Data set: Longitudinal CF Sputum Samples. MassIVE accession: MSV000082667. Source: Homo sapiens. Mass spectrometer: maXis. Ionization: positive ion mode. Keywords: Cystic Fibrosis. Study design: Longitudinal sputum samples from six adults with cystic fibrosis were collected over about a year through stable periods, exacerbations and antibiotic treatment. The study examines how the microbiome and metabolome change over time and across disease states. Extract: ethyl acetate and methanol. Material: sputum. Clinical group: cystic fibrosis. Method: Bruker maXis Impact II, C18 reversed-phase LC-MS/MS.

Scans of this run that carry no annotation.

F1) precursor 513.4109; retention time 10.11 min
513.411 100
313.161 3
352.297 3
237.112 2
256.259 2
118.070 2
181.117 2
443.237 2
104.108 2
140.105 2
318.119 2
511.379 2
402.337 2
421.155 2
135.116 2
177.160 2
183.063 2
233.234 2
109.099 2
159.062 2
172.078 2
511.258 2
397.420 2
510.498 2
166.086 2
437.177 2
295.118 2
203.109 2
459.424 2
495.494 2
109.071 1
333.209 1
263.195 1
338.013 1
219.208 1
408.391 1

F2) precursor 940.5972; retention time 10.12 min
940.599 100
638.297 7
677.350 6
937.649 6
582.241 5
696.366 5
455.189 5
472.248 4
338.257 4
167.109 4
751.427 4
794.581 4
694.352 4
695.395 4
639.308 4
768.575 4
381.224 4
209.116 4
418.366 4
695.363 4
99.044 4
165.056 4
937.587 4
422.238 4
938.583 4
766.570 4
184.075 4
672.603 4
796.630 4
345.355 3
768.635 3
141.054 3
463.248 3
146.989 3
171.102 3
742.596 3

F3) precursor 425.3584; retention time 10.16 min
425.360 100
335.180 14
113.063 13
135.088 9
303.159 9
165.036 9
256.125 9
177.056 8
125.130 8
121.098 8
353.160 8
228.157 7
252.053 7
235.133 7
107.087 7
197.152 7
139.109 7
175.116 7
251.094 7
109.099 6
423.300 6
335.219 6
266.048 6
295.156 6
193.083 5
274.029 5
211.094 5

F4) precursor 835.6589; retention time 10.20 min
184.073 100
835.660 17
833.660 13
774.580 13
185.075 12
494.493 11
492.480 10
776.598 9
512.505 9
361.270 9
832.588 8
207.996 8
495.497 7
650.591 6
653.602 6
86.099 6
832.710 6
146.980 6
513.506 6
695.631 5
831.715 5
654.548 5
773.506 5
186.077 4
389.304 4
652.592 4
203.176 4
778.599 4

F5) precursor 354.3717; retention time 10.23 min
354.370 100
284.292 83
285.297 18
122.066 8
144.135 6
194.101 6
127.074 5
95.083 5
296.154 5
88.077 5
294.168 5
100.073 4
254.274 4
312.337 4
214.222 4
241.061 4

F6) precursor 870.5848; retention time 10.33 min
870.588 100
184.074 90
811.564 20
815.582 19
813.569 16
814.571 12
812.545 9
866.680 8
691.603 8
353.164 7
103.099 7
225.120 7
223.091 6
325.026 6
492.187 6
462.290 6
511.216 6
173.112 6
389.204 6
405.255 6
492.144 6
812.159 5
465.253 5
868.495 5
218.090 5
541.473 5
611.558 5
495.229 5
610.564 5
513.395 5
531.145 5
852.668 5
185.078 5
221.153 5
570.347 5
142.130 4

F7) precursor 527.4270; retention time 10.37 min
527.428 100
123.043 10
279.121 7
123.079 7
205.148 7
195.096 7
423.372 7
183.062 6
327.140 6
205.118 6
207.098 6
121.062 5
159.113 5
147.117 5
151.090 5
220.101 5
162.024 5
451.243 5
107.085 5
298.268 5
319.223 4
408.240 4
127.110 4
137.145 4
263.128 4
267.111 4
472.420 4
369.198 4
394.203 4
124.085 4
155.103 4
175.146 4
295.156 4
197.120 4
353.203 4
329.120 4

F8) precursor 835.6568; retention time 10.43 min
184.073 100
833.653 20
832.667 19
835.654 12
652.610 12
361.276 10
776.602 10
185.076 10
650.572 9
653.549 8
774.595 8
207.995 7
362.278 7
363.280 6
651.523 6
633.589 4
778.599 4
747.521 4
777.573 4
832.602 4

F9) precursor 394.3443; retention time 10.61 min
394.344 100
134.095 27
323.256 16
101.061 10
237.107 10
121.062 10
111.035 9
99.040 9
148.111 9
322.257 8
221.146 8
303.198 8
124.120 8
210.076 8
249.108 8
97.066 7
281.171 7
123.040 7
349.205 7
221.110 7
223.101 7
165.090 6
183.058 6
241.128 6
235.091 6
197.080 6
207.143 6
324.279 6
207.094 5
291.119 5
241.153 5
161.131 5
260.107 5
224.139 5

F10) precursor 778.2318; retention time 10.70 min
184.073 100
775.638 33
371.101 31
774.633 30
355.070 19
445.119 16
776.645 11
372.101 11
223.062 10
429.087 10
185.076 9
299.061 8
297.082 7
373.097 7
776.556 7
446.121 6
389.304 5
503.111 5
431.091 5
430.092 4

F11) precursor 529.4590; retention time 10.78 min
529.461 100
527.458 12
237.112 11
185.127 10
255.126 10
498.243 8
439.253 8
123.076 7
143.086 7
155.130 7
100.046 7
281.129 7
285.086 6
295.183 6
402.273 6
307.229 6
119.093 6
283.294 6
107.013 6
352.301 6
169.101 6
471.332 6
390.304 6
337.228 5
134.073 5
167.074 5
431.269 5
454.257 5
271.125 5
487.238 5
137.097 5
123.040 5
379.133 5
443.333 5
231.124 5
253.147 5

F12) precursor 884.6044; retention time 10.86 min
884.607 100
184.074 60
882.735 7
123.042 6
186.083 6
880.698 5
283.017 5
557.533 5
881.701 4
149.134 4
556.521 4
558.528 4
540.524 4
153.128 3
293.140 3
827.589 3
379.204 3
496.360 3
165.165 3
306.987 3
435.305 3
193.083 3
265.279 3
262.177 3
880.497 3
146.983 3
508.253 3
409.226 3
185.067 3
243.127 3
334.165 3
225.168 3
464.189 3
235.099 3
348.142 3
481.237 3
